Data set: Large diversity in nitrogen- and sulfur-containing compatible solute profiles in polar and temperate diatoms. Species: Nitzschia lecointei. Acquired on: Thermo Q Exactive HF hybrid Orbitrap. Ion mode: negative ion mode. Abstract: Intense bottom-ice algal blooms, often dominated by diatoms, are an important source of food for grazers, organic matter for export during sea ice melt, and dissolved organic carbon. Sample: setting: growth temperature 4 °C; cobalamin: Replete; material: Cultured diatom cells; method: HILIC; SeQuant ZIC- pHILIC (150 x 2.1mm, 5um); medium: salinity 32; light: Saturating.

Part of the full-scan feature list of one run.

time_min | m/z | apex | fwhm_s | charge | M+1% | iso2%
12.93 | 145.051 | 6.6e5 | 7 | - | - | -
12.93 | 148.051 | 4.3e5 | 6 | - | - | -
12.93 | 171.067 | 3.9e5 | 7 | - | - | -
12.93 | 131.035 | 3.9e5 | 5 | - | - | -
12.93 | 134.035 | 3.6e5 | 6 | - | - | -
12.93 | 163.062 | 3.5e5 | 8 | - | - | -
12.93 | 122.035 | 3.3e5 | 7 | - | - | -
12.93 | 150.066 | 3.3e5 | 11 | - | - | -
12.93 | 130.040 | 3.2e5 | 7 | - | - | -
12.93 | 138.066 | 2.2e5 | 22 | - | - | -
12.93 | 189.078 | 2.1e5 | 12 | - | - | -
12.93 | 97.040 | 2.1e5 | 17 | - | - | -
12.93 | 112.998 | 1.6e5 | 27 | - | - | -
12.93 | 116.024 | 1.5e5 | 5 | - | - | -
12.93 | 202.073 | 1.3e5 | 6 | - | - | -
12.93 | 173.046 | 1.2e5 | 5 | - | - | -
12.93 | 87.019 | 1.2e5 | 18 | - | - | -
12.93 | 225.089 | 1.1e5 | 7 | - | - | -
12.93 | 140.046 | 9.4e4 | 6 | - | - | -
12.95 | 259.023 | 2.9e5 | 18 | - | - | -
12.95 | 437.129 | 2.9e5 | 15 | - | - | -
12.95 | 437.115 | 2.5e5 | 14 | - | - | -
12.95 | 61.005 | 1.9e5 | 14 | - | - | -
12.96 | 162.066 | 2.3e5 | 8 | - | - | -
12.96 | 146.071 | 1.6e5 | 4 | - | - | -
12.96 | 137.035 | 1.4e5 | 10 | - | - | -
12.96 | 161.082 | 1.1e5 | 9 | - | - | -
12.98 | 60.869 | 3.2e5 | 6 | - | - | -
12.98 | 63.999 | 1.6e5 | 24 | - | - | -
12.98 | 187.062 | 1.3e5 | 11 | - | - | -
12.98 | 146.035 | 1.2e5 | 9 | - | - | -
12.98 | 100.039 | 8.7e4 | 13 | - | - | -
12.99 | 114.935 | 1.8e5 | 46 | - | - | -
12.99 | 339.904 | 1.2e5 | 8 | - | - | -
12.99 | 346.056 | 1.1e5 | 11 | - | - | -
13.01 | 114.055 | 9.0e4 | 7 | - | - | -
13.03 | 116.927 | 5.5e5 | 64 | - | - | -
13.03 | 137.940 | 1.0e5 | 10 | - | - | -
13.04 | 282.040 | 2.0e5 | 9 | - | - | -
13.04 | 60.974 | 1.6e5 | 4 | - | - | -
13.04 | 412.196 | 1.3e5 | 9 | - | - | -
13.06 | 168.980 | 2.3e5 | 9 | - | - | -
13.07 | 214.080 | 2.3e5 | 21 | - | - | -
13.07 | 194.906 | 1.5e5 | 12 | - | - | -
13.09 | 179.055 | 2.5e5 | 11 | - | - | -
13.10 | 565.048 | 2.0e5 | 5 | - | - | -
13.12 | 132.029 | 4.6e5 | 10 | - | - | -
13.12 | 241.012 | 3.3e5 | 10 | - | - | -
13.12 | 324.117 | 1.4e5 | 6 | - | - | -
13.13 | 185.083 | 8.3e4 | 6 | - | - | -
13.15 | 175.035 | 3.6e5 | 11 | - | - | -
13.15 | 115.003 | 1.3e5 | 8 | - | - | -
13.16 | 146.024 | 1.2e5 | 10 | - | - | -
13.16 | 127.050 | 9.7e4 | 12 | - | - | -
13.18 | 61.017 | 5.6e5 | 11 | - | - | -
13.18 | 604.317 | 2.5e5 | 10 | - | - | -
13.18 | 189.040 | 1.2e5 | 5 | - | - | -
13.19 | 87.008 | 2.0e5 | 8 | - | - | -
13.21 | 65.013 | 5.9e5 | 12 | - | - | -
13.21 | 82.040 | 4.1e5 | 11 | - | - | -
13.21 | 95.024 | 3.4e5 | 11 | - | - | -
13.21 | 107.024 | 3.1e5 | 7 | - | - | -
13.21 | 339.110 | 3.1e5 | 11 | - | - | -
13.21 | 96.008 | 2.0e5 | 7 | - | - | -
13.21 | 114.019 | 1.7e5 | 46 | - | - | -
13.21 | 97.040 | 1.6e5 | 8 | - | - | -
13.21 | 161.046 | 1.4e5 | 8 | - | - | -
13.21 | 201.644 | 1.3e5 | 13 | - | - | -
13.21 | 115.075 | 1.1e5 | 6 | - | - | -
13.21 | 125.035 | 1.1e5 | 5 | - | - | -
13.22 | 66.009 | 4.5e5 | 8 | - | - | -
13.22 | 430.206 | 2.8e5 | 13 | - | - | -
13.22 | 119.024 | 1.8e5 | 6 | - | - | -
13.22 | 84.008 | 1.6e5 | 19 | - | - | -
13.22 | 160.051 | 1.5e5 | 13 | - | - | -
13.22 | 257.173 | 1.4e5 | 8 | - | - | -
13.22 | 134.071 | 1.4e5 | 7 | - | - | -
13.22 | 143.107 | 1.1e5 | 13 | - | - | -
13.24 | 61.002 | 5.2e5 | 7 | - | - | -
13.24 | 284.137 | 1.6e5 | 8 | - | - | -
13.24 | 325.130 | 1.1e5 | 12 | - | - | -
13.25 | 283.153 | 2.7e5 | 11 | - | - | -
13.25 | 260.145 | 1.5e5 | 12 | - | - | -
13.25 | 299.821 | 9.6e4 | 5 | - | - | -
13.27 | 197.140 | 1.7e5 | 7 | - | - | -
13.27 | 201.640 | 9.5e4 | 10 | - | - | -
13.28 | 138.066 | 2.4e5 | 13 | - | - | -
13.28 | 141.001 | 1.7e5 | 46 | - | - | -
13.30 | 60.957 | 2.7e5 | 8 | - | - | -
13.33 | 96.008 | 1.4e5 | 14 | - | - | -
13.33 | 324.134 | 1.4e5 | 19 | - | - | -
13.34 | 149.008 | 5.5e5 | 10 | - | - | -
13.34 | 421.100 | 1.3e5 | 6 | - | - | -
13.36 | 701.302 | 2.8e5 | 7 | - | - | -
13.37 | 206.163 | 1.0e5 | 5 | - | - | -
13.39 | 497.098 | 4.5e5 | 8 | - | - | -
13.39 | 227.470 | 2.1e5 | 7 | - | - | -
13.39 | 330.190 | 1.2e5 | 7 | - | - | -
13.40 | 61.017 | 3.8e5 | 7 | - | - | -
13.40 | 63.999 | 1.4e5 | 4 | - | - | -
13.42 | 98.024 | 4.4e5 | 128 | - | - | -
13.42 | 139.973 | 1.3e5 | 6 | - | - | -
13.44 | 429.222 | 5.0e5 | 12 | - | - | -
13.44 | 191.019 | 1.9e5 | 10 | - | - | -
13.45 | 72.008 | 1.0e5 | 9 | - | - | -
13.46 | 133.051 | 6.9e5 | 5 | - | - | -
13.46 | 92.024 | 6.9e5 | 4 | - | - | -
13.46 | 136.051 | 6.7e5 | 4 | - | - | -
13.46 | 159.067 | 6.2e5 | 7 | - | - | -
13.46 | 175.062 | 5.9e5 | 4 | - | - | -
13.46 | 123.055 | 5.4e5 | 6 | - | - | -
13.46 | 82.029 | 5.3e5 | 19 | - | - | -
13.46 | 147.067 | 5.1e5 | 9 | - | - | -
13.46 | 150.066 | 5.1e5 | 6 | - | - | -
13.46 | 186.078 | 4.7e5 | 4 | - | - | -
13.46 | 121.040 | 4.5e5 | 6 | - | - | -
13.46 | 162.066 | 4.2e5 | 5 | - | - | -
13.46 | 172.062 | 4.0e5 | 5 | - | - | -
13.46 | 149.046 | 3.7e5 | 8 | - | - | -
13.46 | 110.035 | 3.5e5 | 13 | - | - | -
13.46 | 189.078 | 3.4e5 | 6 | - | - | -
13.46 | 198.078 | 3.3e5 | 4 | - | - | -
13.46 | 124.050 | 3.0e5 | 3 | - | - | -
13.46 | 97.979 | 2.9e5 | 7 | - | - | -
13.46 | 146.035 | 2.7e5 | 6 | - | - | -
13.46 | 111.055 | 2.5e5 | 12 | - | - | -
13.46 | 190.073 | 2.2e5 | 16 | - | - | -
13.46 | 97.040 | 2.0e5 | 10 | - | - | -
13.46 | 142.981 | 1.9e5 | 7 | - | - | -
13.46 | 84.008 | 1.2e5 | 7 | - | - | -
13.48 | 137.040 | 2.9e5 | 9 | - | - | -
13.48 | 138.970 | 2.5e5 | 10 | - | - | -
13.48 | 143.107 | 1.1e5 | 10 | - | - | -
13.49 | 142.972 | 5.0e5 | 9 | - | - | -
13.49 | 238.945 | 3.4e5 | 5 | - | - | -
13.49 | 135.944 | 2.3e5 | 10 | - | - | -
13.49 | 367.036 | 2.1e5 | 13 | - | - | -
13.49 | 362.051 | 1.3e5 | 7 | - | - | -
13.49 | 115.075 | 1.1e5 | 8 | - | - | -
13.51 | 90.970 | 6.7e5 | 5 | - | - | -
13.54 | 259.023 | 3.4e5 | 8 | - | - | -
13.54 | 373.056 | 2.9e5 | 13 | - | - | -
13.54 | 259.839 | 2.4e5 | 5 | - | - | -
13.57 | 92.024 | 4.3e5 | 5 | - | - | -
13.57 | 184.007 | 3.5e5 | 3 | - | - | -
13.59 | 137.940 | 3.9e5 | 8 | - | - | -
13.60 | 61.036 | 3.8e5 | 32 | - | - | -
13.62 | 100.959 | 5.8e5 | 13 | - | - | -
13.62 | 96.933 | 5.4e5 | 15 | - | - | -
13.62 | 60.947 | 4.2e5 | 30 | - | - | -
13.62 | 61.017 | 2.6e5 | 5 | - | - | -
13.63 | 227.467 | 4.9e5 | 16 | - | - | -
13.63 | 198.927 | 4.7e5 | 13 | - | - | -
13.63 | 97.049 | 4.1e5 | 10 | - | - | -
13.63 | 233.023 | 4.0e5 | 6 | - | - | -
13.63 | 213.073 | 3.9e5 | 18 | - | - | -
13.63 | 254.894 | 2.9e5 | 12 | - | - | -
13.65 | 68.013 | 5.5e5 | 14 | - | - | -
13.65 | 218.905 | 4.1e5 | 15 | - | - | -
13.66 | 198.919 | 5.4e5 | 9 | - | - | -
13.66 | 61.027 | 3.8e5 | 42 | - | - | -
13.66 | 412.832 | 3.6e5 | 10 | - | - | -
13.66 | 218.894 | 2.5e5 | 19 | - | - | -
13.68 | 314.876 | 5.4e5 | 18 | - | - | -
13.68 | 178.912 | 2.9e5 | 7 | - | - | -
13.68 | 217.897 | 2.4e5 | 8 | - | - | -
13.68 | 215.074 | 2.3e5 | 5 | - | - | -
13.70 | 95.951 | 5.8e5 | 12 | - | - | -
13.70 | 96.984 | 3.4e5 | 15 | - | - | -
13.70 | 332.838 | 2.8e5 | 13 | - | - | -
13.71 | 65.013 | 6.0e5 | 18 | - | - | -
13.71 | 97.030 | 3.5e5 | 11 | - | - | -
13.73 | 194.977 | 2.4e5 | 9 | - | - | -
13.74 | 96.888 | 5.6e5 | 14 | - | - | -
13.74 | 96.986 | 3.3e5 | 7 | - | - | -
13.76 | 81.952 | 5.4e5 | 15 | - | - | -
13.77 | 581.050 | 4.9e5 | 12 | - | - | -
13.79 | 483.083 | 5.3e5 | 14 | - | - | -
13.80 | 236.884 | 4.5e5 | 25 | - | - | -
13.80 | 137.940 | 3.4e5 | 12 | - | - | -
13.80 | 60.979 | 2.8e5 | 21 | - | - | -
13.83 | 385.115 | 4.8e5 | 10 | - | - | -
13.83 | 232.874 | 4.3e5 | 23 | - | - | -
13.83 | 254.894 | 2.2e5 | 11 | - | - | -
13.85 | 152.917 | 6.6e5 | 27 | - | - | -
13.85 | 434.814 | 2.6e5 | 12 | - | - | -
13.85 | 337.907 | 2.4e5 | 19 | - | - | -
13.88 | 60.869 | 5.8e5 | 12 | - | - | -
13.88 | 96.713 | 4.1e5 | 7 | - | - | -
13.90 | 117.018 | 2.0e5 | 27 | - | - | -
13.90 | 114.935 | 1.8e5 | 24 | - | - | -
13.91 | 220.939 | 2.5e5 | 7 | - | - | -
13.93 | 275.089 | 3.5e5 | 20 | - | - | -
13.93 | 196.885 | 2.4e5 | 21 | - | - | -
13.93 | 138.937 | 2.3e5 | 13 | - | - | -
13.95 | 82.040 | 4.9e5 | 5 | - | - | -
13.95 | 93.008 | 2.6e5 | 8 | - | - | -
13.96 | 261.073 | 2.4e5 | 14 | - | - | -
13.96 | 61.998 | 2.1e5 | 10 | - | - | -
13.96 | 112.998 | 1.2e5 | 6 | - | - | -
